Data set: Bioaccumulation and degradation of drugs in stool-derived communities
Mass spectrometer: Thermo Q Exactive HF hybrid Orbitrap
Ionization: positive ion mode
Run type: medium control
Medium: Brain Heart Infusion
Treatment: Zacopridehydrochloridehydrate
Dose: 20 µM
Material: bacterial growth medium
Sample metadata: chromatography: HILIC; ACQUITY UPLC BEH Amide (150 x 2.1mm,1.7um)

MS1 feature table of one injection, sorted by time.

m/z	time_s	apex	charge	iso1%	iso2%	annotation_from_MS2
140.0819	64	8.3e6	1	6	-	C6H10N3O+
124.0871	65	7.8e6	-	-	-	C6H10N3+
227.1027	65	4.0e7	1	11	1	C10H15N2O4+
209.0921	65	8.8e6	1	10	-	C10H13N2O3+
246.0908	65	5.2e6	-	-	-	C9H16N3O3S+
137.1074	66	2.0e7	-	-	-	C8H13N2+
150.0775	66	6.8e6	1	7	-
118.0865	66	6.4e6	-	-	-
195.1493	66	5.9e6	1	11	-	C11H19N2O+
229.1183	67	4.9e6	1	11	3
195.0765	68	2.2e7	1	10	-	C9H11N2O3+
213.1062	68	5.8e6	1	11	-
170.0812	68	2.1e7	1	9	3	pyridoxine, C8H11NO3 [M+H]+
178.1339	68	9.2e6	1	12	-	C10H16N3+
79.0216	69	5.4e7	-	-	-
171.0764	69	5.9e6	1	9	-
212.1030	69	5.9e7	-	-	-	C9H14N3O3+
88.1125	69	5.4e6	-	-	-
79.0217	69	5.0e7	-	-	-
226.1186	70	1.8e7	1	13	-	C10H16N3O3+
184.1081	70	1.2e7	1	10	-	C8H14N3O2+
245.0955	70	6.0e7	1	10	5	C10H17N2O3S+
137.1074	70	3.4e7	-	-	-	C8H13N2+
181.0972	70	8.3e6	1	9	-	C9H13N2O2+
290.1533	70	5.4e6	1	12	5
124.0871	71	8.8e6	-	-	-	C6H10N3+
149.1074	72	9.1e6	-	-	-	C9H13N2+
88.1125	72	6.6e6	-	-	-
88.1125	74	6.3e6	1	6	-
276.1344	75	4.2e7	1	14	1	C14H18N3O3+
228.1344	75	8.4e6	-	-	-	C10H18N3O3+
259.1078	75	5.2e6	-	-	-
124.0871	75	1.0e7	-	-	-	C6H10N3+
79.0217	75	4.3e7	-	-	-
86.0605	76	1.0e7	1	5	-	C4H8NO+
147.0765	76	9.6e6	1	5	-
206.1024	77	1.6e7	1	9	-	C8H16NO5+
183.1129	80	7.4e6	1	10	-
167.1180	80	5.2e6	-	-	-	C9H15N2O+
118.0865	81	6.7e6	-	-	-
123.0919	82	2.9e7	1	8	-	C7H11N2+
227.1027	82	2.3e7	1	11	1
135.0918	82	8.3e6	1	8	-
198.1853	83	8.4e6	-	-	-	C12H24NO+
118.0865	83	7.6e6	1	6	-
427.2554	84	6.8e6	1	22	3	C20H35N4O6+
213.1063	85	6.4e6	-	-	-
234.0850	85	5.7e6	1	10	3
79.0217	86	3.1e7	-	-	-
158.0813	86	2.9e7	-	-	-	C7H12NO3+
109.0763	86	1.5e7	-	-	-	C6H9N2+
74.0969	86	4.8e6	-	-	-
212.1030	87	6.2e7	-	-	-	C9H14N3O3+
196.1697	89	2.0e7	-	-	-	C12H22NO+
74.0969	89	4.9e6	-	-	-
79.0217	90	2.8e7	-	-	-
184.0639	92	3.3e7	1	5	4	C5H14NO4S+
79.0217	92	2.9e7	-	-	-
245.0955	93	3.7e7	1	9	4	C10H17N2O3S+
88.1125	93	1.6e7	1	5	-	C5H14N+
124.0871	93	1.4e7	1	6	-	C6H10N3+
226.1187	93	1.3e7	-	-	-	C10H16N3O3+
109.0763	94	1.9e7	1	7	-	C6H9N2+
105.0701	94	1.4e7	-	-	-	C8H9+
136.0618	95	1.3e8	-	-	-	C5H6N5+
79.0216	95	3.0e7	-	-	-
319.1183	95	4.8e6	1	9	-
109.0763	96	1.9e7	-	-	-
328.1867	96	7.8e6	1	19	3	C15H26N3O5+
378.1885	98	6.9e6	1	15	-
153.1022	98	6.9e6	1	9	-	C8H13N2O+
137.0589	98	4.9e6	1	6	-
136.0618	98	2.7e8	1	6	-	C5H6N5+
243.1340	98	5.4e7	1	13	1
105.0702	98	1.6e7	1	10	-	C8H9+
485.2608	98	7.5e6	1	31	7
122.0966	98	1.3e7	1	11	-	C8H12N+
105.0701	99	1.7e7	1	10	-	C8H9+
77.5319	99	7.8e6	-	-	-
194.1652	99	6.8e6	1	13	-	C11H20N3+
137.0458	100	8.0e7	-	-	-
272.1001	100	4.8e6	1	12	-
219.0798	100	7.8e6	1	8	-	C8H15N2O3S+
310.1315	101	1.0e9	1	16	32
619.2560	101	9.4e6	1	29	58	C30H41Cl2N6O4+
77.5333	101	8.6e6	-	-	-
137.0458	101	1.3e8	1	5	-
446.1702	101	1.6e7	1	24	32
77.5319	102	9.5e6	-	-	-
164.0819	103	2.4e7	1	8	-	C8H10N3O+
404.1425	103	2.3e7	1	18	-
206.1023	103	6.1e6	1	9	-	C8H16NO5+
268.1040	103	4.4e8	-	-	-
423.1905	103	3.9e7	1	19	27
200.1030	103	8.0e6	-	-	-	C8H14N3O3+
250.1046	103	7.9e6	-	-	-
67.0252	103	4.8e6	-	-	-
183.0764	104	5.3e6	-	-	-
269.1076	104	4.8e7	-	-	-
381.1629	104	5.2e6	1	15	-
95.0607	105	1.5e7	1	7	-
228.1221	105	5.8e6	-	-	-
114.0664	105	1.3e9	1	0	-	C4H8N3O+
227.1251	105	2.9e8	1	8	-	C8H15N6O2+
115.0697	105	5.9e7	1	2	-
115.0635	105	1.5e7	1	4	-
117.0852	105	7.3e6	-	-	-
60.0449	105	5.1e6	-	-	-
129.1024	106	1.3e7	1	7	-	C6H13N2O+
99.0920	106	6.1e6	-	-	-	C5H11N2+
102.1280	106	1.5e7	-	-	-	C6H16N+
86.0968	106	1.1e7	1	7	-	C5H12N+
84.0812	106	1.0e7	1	7	-
88.1125	106	7.8e6	-	-	-
172.1193	106	7.8e6	-	-	-	C6H14N5O+
214.0897	107	4.3e7	1	11	5
104.1072	108	2.4e9	1	0	-	C5H14NO [M]+
113.1638	109	1.6e7	1	5	-
167.0928	109	8.8e6	-	-	-
105.1106	109	1.4e8	1	2	-
139.0867	111	4.8e6	1	10	-	C7H11N2O+
409.2447	111	6.0e6	1	21	-	C20H33N4O5+
79.0217	112	1.7e7	1	2	-
88.1125	112	9.4e6	-	-	-
194.1654	112	2.0e7	1	11	-	C11H20N3+
140.0820	112	7.9e6	-	-	-
211.1191	112	6.9e6	1	9	-	C9H15N4O2+
602.2647	113	6.4e6	1	31	8	C29H40N5O7S+
166.0725	114	1.5e7	1	6	-
340.1870	114	5.2e6	1	19	-
88.0761	114	5.1e6	1	6	-
154.0724	114	1.5e7	1	5	-	C5H7N5O [M+H]+
277.1185	114	1.2e7	1	14	1
358.2702	114	9.1e6	1	19	3
314.1712	114	7.8e6	1	13	2	C14H24N3O5+
292.1293	114	1.1e7	1	15	-	C14H18N3O4+
156.1133	114	6.2e6	1	7	-	C7H14N3O+
85.1326	115	4.0e7	1	3	-
118.0865	115	5.4e6	-	-	-
279.1705	115	1.8e7	1	17	2
124.0871	115	1.3e7	1	6	-	C6H10N3+
132.1020	115	1.1e7	-	-	-
229.1184	116	7.6e7	1	10	1	C10H17N2O4+
457.2296	116	1.6e7	1	24	4	C20H33N4O8+
174.1126	116	9.4e6	1	8	-	C8H16NO3+
121.0650	116	7.0e6	1	13	-	C8H9O+
125.0711	117	4.9e6	1	6	-	C6H9N2O+
316.1293	117	2.1e7	-	-	-
376.2233	117	1.6e7	1	22	2
183.1129	118	1.3e7	1	9	-
255.1704	118	1.4e7	1	14	-	C13H23N2O3+
209.1285	118	1.0e7	1	12	-	C11H17N2O2+
74.0718	119	3.5e7	1	2	-
194.1653	119	1.4e7	1	12	-	C11H20N3+
90.0917	119	4.8e6	1	5	-
130.0976	119	2.5e8	1	0	-
112.0872	119	2.5e7	1	6	-
70.0656	119	2.4e7	1	4	-
131.1009	119	1.4e7	-	-	-
251.1502	120	2.6e8	1	13	1
289.1547	120	7.5e6	1	17	-
746.4196	120	4.9e6	1	40	10
127.1231	120	1.9e7	1	8	-
344.2546	120	1.3e7	1	21	2
211.1442	120	8.3e6	1	13	-
84.0812	120	8.1e6	1	7	-
496.2768	121	5.3e7	1	25	4	C23H38N5O7+
317.1344	121	1.0e7	1	15	4	C13H21N2O7+
237.1233	121	5.6e6	1	12	-	C12H17N2O3+
139.0866	121	5.1e6	1	6	-
308.1717	121	2.1e7	1	13	2
112.0508	121	4.8e7	1	4	-
342.2389	121	1.2e7	-	-	-	diprotin A, C17H31N3O4 [M+H]+
180.1495	121	7.4e6	1	13	-	C10H18N3+
245.1860	122	1.5e8	1	13	1	C12H25N2O3+
356.2293	122	5.6e6	1	17	-
197.1285	122	5.1e6	1	9	-	C10H17N2O2+
473.2763	122	3.1e7	1	27	4	C25H37N4O5+
889.4821	123	1.5e7	1	52	15
74.0605	123	3.1e7	1	4	-
265.1548	123	7.0e6	1	14	-
318.2177	123	5.7e6	1	19	-
285.1347	124	2.1e7	1	17	-
237.1347	124	7.9e6	1	12	-	C11H17N4O2+
194.0925	124	4.7e6	1	9	-	C9H12N3O2+
269.1068	125	1.5e7	1	12	4	C11H17N4O2S+
308.1718	125	1.5e7	1	15	1
330.2389	125	8.3e6	1	17	-
242.1136	125	7.1e6	1	10	-	C10H16N3O4+
636.3395	125	5.6e6	1	42	8	C34H46N5O7+
261.0906	125	1.3e7	1	10	5	C10H17N2O4S+
279.1705	126	2.3e7	1	16	1
318.1814	126	5.4e6	1	17	-
505.3024	126	9.6e6	1	30	-
427.2918	127	2.2e7	1	23	3	C21H39N4O5+
137.0459	127	7.7e6	1	6	-
263.1425	127	5.9e6	1	12	6	C11H23N2O3S+
241.1548	127	4.9e6	1	14	-	C12H21N2O3+
235.1189	127	1.4e9	1	12	1
469.2310	127	9.9e6	1	29	-	C22H29N8O4+
